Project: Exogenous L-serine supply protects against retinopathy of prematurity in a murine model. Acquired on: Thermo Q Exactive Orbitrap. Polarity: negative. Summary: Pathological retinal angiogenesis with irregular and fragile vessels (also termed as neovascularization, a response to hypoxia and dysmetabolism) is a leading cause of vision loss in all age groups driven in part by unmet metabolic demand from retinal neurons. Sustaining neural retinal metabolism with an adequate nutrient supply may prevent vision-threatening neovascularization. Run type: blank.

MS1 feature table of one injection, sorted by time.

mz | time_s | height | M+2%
410.7868 | 1010 | 1.3e4 | -
550.8000 | 1010 | 1.2e4 | -
221.8192 | 1010 | 9.8e3 | -
293.1784 | 1010 | 9.8e3 | -
402.8134 | 1010 | 9.2e3 | -
224.8972 | 1010 | 8.8e3 | -
440.7554 | 1010 | 7.3e3 | -
100.6537 | 1010 | 7.3e3 | -
118.9973 | 1010 | 7.2e3 | -
311.2669 | 1010 | 5.4e3 | -
158.9602 | 1010 | 5.4e3 | -
254.9124 | 1011 | 2.5e4 | -
314.8791 | 1011 | 2.2e4 | -
177.9018 | 1011 | 1.9e4 | -
406.9013 | 1011 | 1.8e4 | -
271.8575 | 1011 | 1.6e4 | -
198.9821 | 1011 | 1.4e4 | -
313.1744 | 1011 | 1.2e4 | -
274.8901 | 1011 | 1.0e4 | -
194.9452 | 1011 | 8.1e3 | -
88.4651 | 1011 | 7.1e3 | -
157.2712 | 1011 | 7.0e3 | -
175.9452 | 1012 | 2.6e4 | -
253.9226 | 1012 | 2.5e4 | -
348.9112 | 1012 | 2.3e4 | -
88.9868 | 1012 | 1.9e4 | -
290.8415 | 1012 | 1.8e4 | -
90.0085 | 1012 | 1.4e4 | -
156.9350 | 1012 | 1.2e4 | -
307.8438 | 1012 | 1.2e4 | -
421.7774 | 1012 | 1.1e4 | -
400.8242 | 1012 | 1.0e4 | -
248.0789 | 1012 | 9.7e3 | -
270.9338 | 1012 | 9.5e3 | -
429.7649 | 1012 | 8.5e3 | -
432.7686 | 1012 | 8.4e3 | -
348.9016 | 1012 | 8.0e3 | -
176.9499 | 1012 | 7.4e3 | -
196.9032 | 1012 | 7.3e3 | -
295.8550 | 1012 | 7.3e3 | -
582.6814 | 1012 | 7.3e3 | -
98.9546 | 1014 | 3.5e4 | -
139.0057 | 1014 | 3.0e4 | -
338.8864 | 1014 | 2.1e4 | -
270.9245 | 1014 | 1.9e4 | -
176.9425 | 1014 | 1.7e4 | -
313.8894 | 1014 | 1.3e4 | -
356.8969 | 1014 | 1.2e4 | -
118.9927 | 1014 | 1.1e4 | -
76.9568 | 1014 | 9.8e3 | -
95.0238 | 1014 | 9.2e3 | -
237.9067 | 1014 | 9.1e3 | -
96.9419 | 1014 | 9.1e3 | -
629.0861 | 1014 | 6.2e3 | -
235.9123 | 1015 | 3.0e4 | -
254.9200 | 1015 | 1.7e4 | -
74.9925 | 1015 | 1.6e4 | -
314.8870 | 1015 | 1.1e4 | -
426.8885 | 1015 | 8.0e3 | -
322.8471 | 1015 | 5.9e3 | -
260.9089 | 1015 | 5.7e3 | -
294.8794 | 1016 | 2.0e4 | -
390.8673 | 1016 | 1.4e4 | -
258.9201 | 1016 | 1.3e4 | -
327.1900 | 1016 | 1.2e4 | -
246.9490 | 1016 | 1.1e4 | -
500.1515 | 1016 | 1.1e4 | -
408.8780 | 1016 | 1.0e4 | -
78.3642 | 1016 | 8.0e3 | -
372.8568 | 1016 | 7.8e3 | -
283.1363 | 1016 | 6.8e3 | -
300.9670 | 1016 | 6.6e3 | -
129.0179 | 1016 | 6.0e3 | -
513.1642 | 1018 | 3.6e4 | -
335.9011 | 1018 | 1.9e4 | -
174.9606 | 1018 | 1.5e4 | -
414.8745 | 1018 | 1.3e4 | -
366.8283 | 1018 | 9.7e3 | -
348.9338 | 1018 | 8.6e3 | -
360.9338 | 1018 | 7.6e3 | -
144.0554 | 1018 | 6.1e3 | -
345.1292 | 1018 | 5.7e3 | -
116.9499 | 1018 | 5.6e3 | -
140.0088 | 1019 | 7.9e3 | -
172.9162 | 1021 | 1.8e4 | -
183.9987 | 1021 | 1.8e4 | -
471.1171 | 1021 | 1.8e4 | -
396.8639 | 1021 | 1.6e4 | -
474.8417 | 1021 | 1.6e4 | -
276.9305 | 1021 | 9.9e3 | -
577.1255 | 1021 | 6.0e3 | -
166.0530 | 1022 | 3.5e4 | -
210.9303 | 1022 | 1.3e4 | -
351.8673 | 1022 | 8.3e3 | -
152.9257 | 1022 | 6.9e3 | -
188.0200 | 1022 | 5.9e3 | -
591.1418 | 1022 | 5.8e3 | -
890.2818 | 1023 | 6.9e3 | -
267.0711 | 1025 | 1.1e4 | -
146.0445 | 1025 | 1.1e4 | -
